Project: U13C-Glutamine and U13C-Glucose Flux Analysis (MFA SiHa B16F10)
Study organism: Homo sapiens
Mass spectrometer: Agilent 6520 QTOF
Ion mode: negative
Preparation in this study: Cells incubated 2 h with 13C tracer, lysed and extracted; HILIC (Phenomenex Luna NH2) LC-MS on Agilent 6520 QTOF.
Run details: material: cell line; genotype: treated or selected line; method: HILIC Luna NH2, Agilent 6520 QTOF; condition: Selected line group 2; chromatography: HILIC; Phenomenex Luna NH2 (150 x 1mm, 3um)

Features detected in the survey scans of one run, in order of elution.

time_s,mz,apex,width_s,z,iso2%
1903,249.032,2.0e3,14,-,-
1903,873.671,1.3e3,62,-,-
1905,728.556,1.5e3,100,-,-
1909,465.151,1.2e3,7,-,-
1911,214.914,1.2e3,52,-,-
1912,261.058,1.1e3,36,-,-
1914,274.881,1.4e3,86,-,-
1914,291.098,1.2e3,17,-,-
1916,414.873,2.2e3,82,-,-
1916,173.076,1.1e3,155,-,-
1917,176.929,1.3e3,30,-,-
1917,264.007,1.3e3,44,-,-
1919,325.028,2.1e3,79,-,-
1919,392.289,1.7e3,23,-,-
1919,465.153,1.4e3,7,-,-
1921,442.134,1.1e3,27,-,-
1922,266.152,1.2e3,10,-,-
1923,253.020,2.1e3,64,-,-
1924,176.981,1.1e3,33,-,-
1926,334.144,1.1e3,17,-,-
1927,254.905,1.3e3,80,-,-
1928,177.040,1.7e3,31,-,-
1929,417.072,1.2e3,39,-,-
1932,209.069,1.1e3,47,-,-
1933,234.923,1.9e3,67,-,-
1936,266.150,1.5e3,27,-,-
1936,465.160,1.4e3,10,-,-
1939,352.857,1.6e3,90,-,-
1941,983.004,1.5e3,13,-,-
1943,465.155,1.5e3,12,-,-
1946,997.012,1.6e3,61,-,-
1948,211.075,1.9e3,6,-,-
1948,436.969,1.5e3,72,-,-
1948,443.137,1.2e3,5,-,-
1951,534.809,1.2e3,47,-,-
1952,332.269,1.3e3,53,-,-
1953,289.059,2.7e3,157,-,-
1954,312.904,1.3e3,26,-,-
1955,285.046,1.8e3,24,-,-
1958,465.166,1.4e3,7,-,-
1960,253.019,1.9e3,42,-,-
1961,982.998,3.5e3,4,1,-
1961,120.037,3.2e3,6,-,-
1961,806.987,3.2e3,12,1,-
1961,1176.233,2.5e3,4,-,-
1961,967.995,2.0e3,6,-,-
1961,848.619,1.8e3,55,-,-
1961,261.059,1.4e3,19,-,-
1961,940.000,1.3e3,7,-,-
1961,256.233,1.2e3,12,-,-
1961,141.018,1.2e3,5,-,-
1961,1030.010,1.1e3,14,-,-
1962,358.878,1.1e3,57,-,-
1964,294.890,1.2e3,38,-,-
1966,146.026,1.2e3,10,-,-
1967,259.922,1.1e3,52,-,-
1971,288.912,1.5e3,8,-,-
1972,325.030,1.8e3,28,-,-
1974,380.902,1.1e3,36,-,-
1974,312.986,1.1e3,26,-,-
1975,370.866,1.1e3,22,-,-
1976,261.058,1.1e3,12,-,-
1976,209.067,1.1e3,44,-,-
1978,249.032,2.0e3,37,-,-
1979,442.134,1.0e3,28,-,-
1982,234.922,1.6e3,11,-,-
1982,443.131,1.5e3,99,-,-
1982,325.033,1.3e3,6,-,-
1982,291.097,1.3e3,10,-,-
1983,177.039,1.5e3,11,-,-
1983,810.681,1.4e3,176,-,-
1985,176.979,1.1e3,9,-,-
1985,263.104,1.1e3,31,-,-
1986,249.030,2.4e3,9,-,-
1988,177.041,2.0e3,72,-,-
1988,291.101,1.3e3,10,-,-
1989,270.881,1.2e3,122,-,-
1992,326.032,2.9e3,4,-,-
1992,253.017,2.1e3,10,-,-
1993,177.039,1.4e3,8,-,-
1993,332.272,1.1e3,19,-,-
1993,261.058,1.1e3,19,-,-
1996,289.059,2.6e3,93,-,-
1996,193.054,2.6e3,129,-,-
1996,233.046,2.5e3,94,-,-
1996,465.152,1.2e3,10,-,-
1996,272.103,1.1e3,25,-,-
1997,414.874,1.4e3,42,-,-
1998,288.909,1.9e3,48,-,-
1998,192.903,1.1e3,80,-,-
1999,370.862,1.1e3,8,-,-
1999,261.056,1.1e3,18,-,-
2002,312.905,1.0e3,53,-,-
2005,249.034,1.9e3,8,-,-
2005,253.019,1.8e3,22,-,-
2006,234.923,1.5e3,33,-,-
2006,171.138,1.1e3,33,-,-
2007,398.863,1.4e3,94,-,-
2008,285.046,2.3e3,59,-,-
2008,465.158,1.6e3,25,-,-
